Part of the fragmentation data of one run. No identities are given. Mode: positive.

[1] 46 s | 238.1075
107.073; 32
108.044; 67
120.081; 78
122.060; 45
124.086; 50
126.062; 31
130.060; 36
136.036; 40
136.075; 60
137.105; 56
148.044; 31
148.076; 52
149.065; 36
150.054; 33
150.091; 34
151.057; 31
152.080; 50
156.006; 33
164.068; 71
166.085; 38
176.084; 33
177.104; 32
192.065; 64
192.102; 100
193.106; 48
206.081; 48
236.132; 31
238.104; 64

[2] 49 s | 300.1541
107.062; 11
108.067; 25
110.068; 7
120.079; 6
128.076; 9
144.101; 9
152.057; 9
154.094; 10
159.080; 8
164.069; 10
169.061; 10
185.080; 67
185.164; 7
186.088; 100
187.091; 13
204.030; 13
210.114; 8
214.120; 9
219.041; 8
220.107; 9
221.057; 67
222.063; 13
223.055; 21
235.114; 6
257.121; 8
282.148; 9
284.091; 7
300.154; 20

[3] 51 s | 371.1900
110.069; 10
120.081; 10
121.086; 10
129.105; 11
130.085; 11
146.094; 13
148.065; 9
152.068; 12
176.107; 11
177.053; 13
192.062; 12
192.102; 13
199.179; 16
200.103; 10
200.149; 11
203.082; 11
212.093; 10
220.083; 10
227.104; 10
230.110; 11
242.117; 11
253.137; 11
260.164; 14
267.107; 14
292.121; 12
324.158; 10
353.176; 12
371.188; 100

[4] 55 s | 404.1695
114.101; 7
119.066; 7
132.101; 8
136.074; 9
137.061; 7
150.054; 38
151.061; 6
164.066; 11
173.093; 7
173.136; 7
185.089; 9
188.071; 14
189.114; 6
190.043; 6
201.087; 7
244.126; 6
286.105; 21
287.105; 6
295.079; 6
304.113; 24
305.123; 7
356.148; 7
361.148; 6
362.127; 11
386.137; 7
402.150; 15
402.176; 9
404.168; 100

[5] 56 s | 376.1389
110.069; 8
120.083; 9
136.077; 10
137.042; 6
138.091; 6
150.055; 12
151.055; 7
152.078; 6
166.086; 7
168.066; 7
171.078; 11
181.063; 7
194.083; 6
196.091; 8
197.131; 7
202.092; 7
209.068; 13
226.083; 9
243.108; 8
257.068; 6
271.116; 7
272.090; 10
286.108; 8
344.099; 7
358.136; 12
374.136; 9
374.167; 13
376.138; 100

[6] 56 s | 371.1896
110.068; 7
120.082; 9
142.082; 7
146.092; 20
147.079; 7
148.071; 9
148.103; 8
150.059; 9
157.092; 10
163.036; 8
176.105; 8
182.078; 8
188.064; 8
201.094; 8
206.088; 8
208.111; 8
223.103; 20
224.094; 8
225.156; 8
240.081; 7
242.109; 17
254.103; 8
264.101; 8
272.073; 7
353.167; 8
369.154; 7
369.201; 10
371.191; 100

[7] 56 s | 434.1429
129.100; 20
136.075; 15
137.056; 18
146.058; 15
150.053; 96
157.130; 16
166.085; 23
187.107; 15
188.070; 41
201.111; 15
206.085; 18
217.080; 16
229.153; 16
231.164; 18
244.158; 16
247.114; 17
251.112; 18
262.070; 15
270.156; 16
274.105; 16
285.087; 17
286.107; 32
304.119; 60
305.121; 22
306.122; 16
416.178; 15
432.167; 18
434.143; 100

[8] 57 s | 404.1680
101.059; 10
110.072; 12
130.087; 9
136.073; 15
150.054; 52
151.059; 9
151.085; 7
166.052; 8
173.091; 10
173.128; 7
187.105; 6
188.070; 14
197.101; 7
201.084; 7
201.121; 7
240.128; 7
243.094; 6
246.115; 7
251.976; 6
286.100; 21
290.136; 7
304.116; 27
305.126; 7
344.113; 7
356.133; 6
360.154; 7
402.170; 8
404.169; 100

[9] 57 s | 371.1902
112.073; 10
120.079; 18
130.049; 16
136.077; 12
147.076; 11
148.076; 11
157.134; 10
162.089; 10
166.085; 19
169.105; 10
180.099; 11
189.056; 10
192.095; 11
194.091; 13
194.118; 14
200.100; 20
208.091; 11
213.085; 12
222.114; 13
224.094; 10
250.111; 11
272.130; 15
282.134; 12
296.111; 10
353.174; 12
369.158; 12
369.199; 11
371.187; 100

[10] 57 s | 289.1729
101.061; 32
112.043; 19
118.088; 23
120.078; 27
123.040; 19
124.082; 22
128.061; 19
129.103; 30
132.077; 21
132.098; 20
143.117; 41
146.059; 21
148.079; 21
150.056; 18
160.071; 28
165.050; 21
173.061; 18
173.119; 21
178.098; 47
179.069; 21
189.127; 39
212.073; 22
214.084; 20
230.080; 20
243.113; 18
244.103; 21
246.114; 34
289.172; 100

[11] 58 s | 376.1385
120.079; 11
129.100; 8
130.049; 6
130.084; 7
149.057; 9
150.053; 15
151.075; 9
163.090; 6
170.059; 7
171.073; 7
172.072; 6
172.118; 10
175.075; 6
181.060; 6
188.077; 6
190.085; 7
198.082; 7
198.115; 6
199.071; 14
205.092; 6
241.095; 8
244.123; 6
272.090; 7
281.109; 9
357.177; 7
374.124; 6
374.156; 10
376.137; 100

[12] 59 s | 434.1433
110.068; 11
116.072; 12
132.100; 14
133.094; 11
137.060; 11
146.055; 20
150.053; 100
151.062; 13
152.067; 13
170.116; 11
173.127; 13
183.066; 12
188.068; 30
189.081; 11
197.123; 14
201.125; 13
203.099; 11
215.142; 11
230.087; 11
231.170; 29
276.156; 11
286.103; 25
304.117; 33
316.144; 12
417.121; 11
432.169; 11
432.222; 13
434.147; 96

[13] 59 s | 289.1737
101.060; 25
110.072; 17
126.090; 17
128.074; 16
129.098; 21
136.075; 25
143.116; 31
144.135; 24
153.057; 17
163.035; 17
172.075; 18
174.087; 18
178.096; 21
188.069; 18
190.130; 18
196.104; 23
197.108; 17
201.046; 20
211.073; 17
214.083; 17
228.066; 19
245.101; 22
270.113; 18
273.124; 23
274.114; 20
275.110; 18
287.173; 17
289.173; 100

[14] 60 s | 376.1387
120.077; 7
130.049; 7
132.098; 6
133.061; 10
134.057; 6
147.078; 6
150.053; 15
151.097; 6
157.060; 6
181.062; 6
189.079; 6
190.080; 7
196.061; 8
201.122; 6
202.100; 6
209.058; 6
217.132; 7
223.079; 9
236.093; 6
268.088; 7
272.089; 7
288.126; 7
330.146; 6
357.168; 6
358.132; 11
374.120; 10
374.164; 8
376.139; 100

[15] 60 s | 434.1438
123.060; 10
126.097; 10
144.096; 12
150.053; 61
151.057; 23
166.085; 10
167.080; 13
173.089; 12
184.099; 13
188.073; 38
189.087; 12
197.077; 12
199.106; 10
203.099; 14
209.085; 13
215.133; 10
223.072; 11
226.099; 10
232.102; 10
268.101; 12
283.077; 11
286.102; 24
300.123; 10
304.117; 43
361.133; 11
414.165; 11
432.170; 15
434.145; 100

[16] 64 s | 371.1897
110.066; 14
123.046; 12
130.047; 25
130.085; 19
136.076; 12
138.070; 12
146.087; 21
153.062; 13
156.077; 13
162.085; 11
165.062; 13
169.094; 19
179.081; 11
182.090; 11
198.124; 12
199.179; 14
200.103; 21
213.158; 13
225.123; 15
234.117; 14
242.114; 15
256.118; 13
268.125; 15
269.132; 16
271.135; 13
353.173; 13
369.178; 15
371.191; 100

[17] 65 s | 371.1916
84.876; 8
120.081; 8
126.055; 8
127.035; 8
130.051; 8
130.084; 8
146.090; 9
148.072; 9
165.059; 8
171.010; 8
177.081; 9
192.109; 8
195.148; 12
200.102; 21
205.094; 8
209.126; 8
251.123; 10
262.155; 9
268.123; 9
279.096; 8
282.158; 8
283.128; 9
284.073; 8
284.099; 8
309.132; 8
353.180; 17
369.203; 12
371.192; 100

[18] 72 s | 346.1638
129.102; 21
136.074; 30
137.060; 22
155.101; 15
163.039; 16
165.097; 19
167.079; 49
168.085; 15
168.101; 15
184.071; 16
185.090; 16
186.089; 27
210.116; 15
226.088; 16
231.104; 21
246.110; 17
253.160; 15
257.126; 16
271.123; 19
272.127; 20
273.128; 18
284.128; 26
285.134; 45
286.133; 27
287.146; 21
299.159; 17
344.194; 20
346.161; 100

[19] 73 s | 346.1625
101.059; 22
119.049; 24
129.100; 34
136.076; 26
139.085; 31
145.068; 20
157.110; 26
166.089; 20
167.080; 63
173.119; 20
182.081; 23
184.043; 22
187.088; 24
190.088; 24
195.115; 21
198.085; 25
216.064; 21
223.113; 24
235.092; 20
246.114; 48
273.129; 32
284.126; 44
285.135; 100
286.136; 32
301.128; 36
344.106; 23
344.150; 26
346.161; 83

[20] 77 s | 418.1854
127.046; 12
137.088; 18
140.073; 11
150.053; 12
157.135; 15
159.081; 14
164.073; 33
169.058; 14
171.114; 12
181.100; 13
182.120; 12
188.070; 21
193.108; 14
199.141; 13
201.087; 14
206.108; 12
214.109; 15
223.088; 11
224.114; 12
231.168; 12
270.076; 12
275.123; 11
317.112; 11
318.138; 27
399.152; 12
416.142; 13
416.186; 13
418.184; 100

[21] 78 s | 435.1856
133.072; 16
150.056; 23
164.066; 13
166.090; 15
175.122; 14
185.095; 13
186.113; 14
187.139; 20
193.097; 15
208.093; 16
213.078; 13
223.064; 20
236.100; 13
239.064; 13
244.101; 15
245.103; 15
247.125; 13
251.108; 14
256.102; 14
273.051; 15
286.106; 15
287.108; 13
295.101; 13
304.115; 30
334.132; 14
361.147; 21
408.142; 13
435.181; 100

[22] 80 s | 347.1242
110.074; 16
114.103; 14
128.104; 15
130.061; 14
136.076; 45
137.076; 18
141.064; 14
144.077; 14
157.059; 15
163.042; 14
165.063; 20
167.083; 100
168.083; 31
170.025; 14
171.073; 21
173.048; 20
186.113; 17
216.070; 14
216.100; 20
230.069; 17
256.096; 19
272.101; 15
273.123; 17
283.112; 17
284.094; 14
284.123; 28
285.137; 43
328.123; 17

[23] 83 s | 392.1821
104.052; 43
107.052; 32
114.104; 45
129.106; 45
140.069; 31
140.107; 29
149.066; 41
150.051; 39
153.069; 40
159.091; 32
163.042; 30
164.066; 35
172.114; 51
177.065; 34
188.072; 49
194.087; 35
217.136; 100
218.139; 31
228.085; 34
230.138; 29
245.128; 34
296.133; 35
310.154; 33
320.157; 31
366.177; 29
390.150; 94
390.197; 53
392.185; 73

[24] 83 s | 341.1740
121.084; 31
127.037; 28
137.080; 21
150.050; 24
153.077; 21
153.103; 20
155.082; 30
155.111; 29
163.091; 22
164.071; 31
166.050; 25
176.065; 21
196.105; 32
203.091; 20
204.099; 22
219.066; 20
223.107; 64
228.112; 22
229.159; 30
234.046; 21
241.118; 100
242.115; 23
254.073; 27
258.150; 22
297.146; 21
301.122; 25
339.158; 20
341.175; 70

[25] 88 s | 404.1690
114.104; 6
123.043; 7
129.103; 6
143.117; 7
144.079; 9
150.055; 38
151.064; 11
157.135; 6
164.068; 8
167.085; 7
176.073; 6
193.104; 6
199.084; 6
200.065; 7
209.142; 7
222.075; 6
233.153; 6
244.105; 6
256.054; 6
267.105; 6
268.101; 10
286.104; 15
304.119; 20
305.124; 6
344.101; 6
357.169; 6
402.162; 9
404.171; 100

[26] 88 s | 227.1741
110.074; 26
113.008; 16
116.072; 29
118.067; 18
121.061; 16
123.046; 25
126.055; 100
127.051; 28
134.102; 24
137.060; 18
138.086; 21
139.073; 20
140.082; 29
147.046; 18
156.080; 20
164.858; 16
165.056; 27
166.103; 16
180.103; 17
181.098; 22
181.145; 27
182.132; 20
189.112; 16
199.119; 16
207.098; 28
208.106; 22
210.078; 21
210.115; 16

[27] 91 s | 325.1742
110.072; 33
111.043; 28
119.048; 34
120.079; 60
121.085; 31
125.071; 41
129.102; 53
130.087; 32
155.081; 30
159.043; 41
161.103; 33
162.091; 30
163.124; 31
166.087; 29
176.113; 30
177.102; 41
178.084; 31
180.102; 33
186.090; 30
196.090; 40
205.095; 36
207.111; 50
210.111; 46
213.125; 38
225.120; 73
226.125; 52
306.149; 36
325.174; 100

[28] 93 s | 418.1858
110.074; 18
114.103; 17
121.032; 18
143.111; 20
144.081; 22
146.061; 20
151.037; 28
157.131; 32
159.090; 24
164.072; 42
165.076; 18
177.050; 17
180.098; 17
188.072; 31
198.127; 19
201.095; 26
231.093; 21
232.090; 17
237.097; 23
250.105; 17
258.160; 18
318.131; 58
327.189; 17
329.128; 22
352.165; 19
399.151; 17
416.162; 24
418.188; 100

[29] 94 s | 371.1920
122.059; 9
129.104; 40
150.050; 9
156.104; 10
169.079; 9
176.072; 10
178.058; 8
181.105; 13
182.083; 9
187.104; 10
197.157; 10
199.179; 15
206.085; 11
208.094; 12
208.991; 8
224.174; 9
225.095; 9
231.074; 9
241.156; 9
261.147; 9
269.091; 9
269.125; 11
282.121; 12
285.106; 10
352.106; 9
355.100; 9
369.149; 9
371.192; 100

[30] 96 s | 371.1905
98.064; 11
100.074; 8
107.073; 9
129.100; 14
136.075; 12
140.048; 10
148.067; 8
168.104; 8
182.086; 8
183.004; 9
197.164; 12
199.177; 13
208.095; 9
224.134; 8
224.161; 10
229.064; 9
231.030; 9
244.101; 9
245.083; 8
261.144; 9
266.127; 8
282.111; 8
311.171; 18
323.159; 8
353.172; 12
369.167; 11
369.195; 8
371.192; 100

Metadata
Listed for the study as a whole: Homo sapiens, Rattus norvegicus
Instrument: maXis
Preparation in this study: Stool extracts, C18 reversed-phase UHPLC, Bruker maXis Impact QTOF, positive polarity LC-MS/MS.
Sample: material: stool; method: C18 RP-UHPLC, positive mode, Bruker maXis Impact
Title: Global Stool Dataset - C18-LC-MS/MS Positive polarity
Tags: Stool
MassIVE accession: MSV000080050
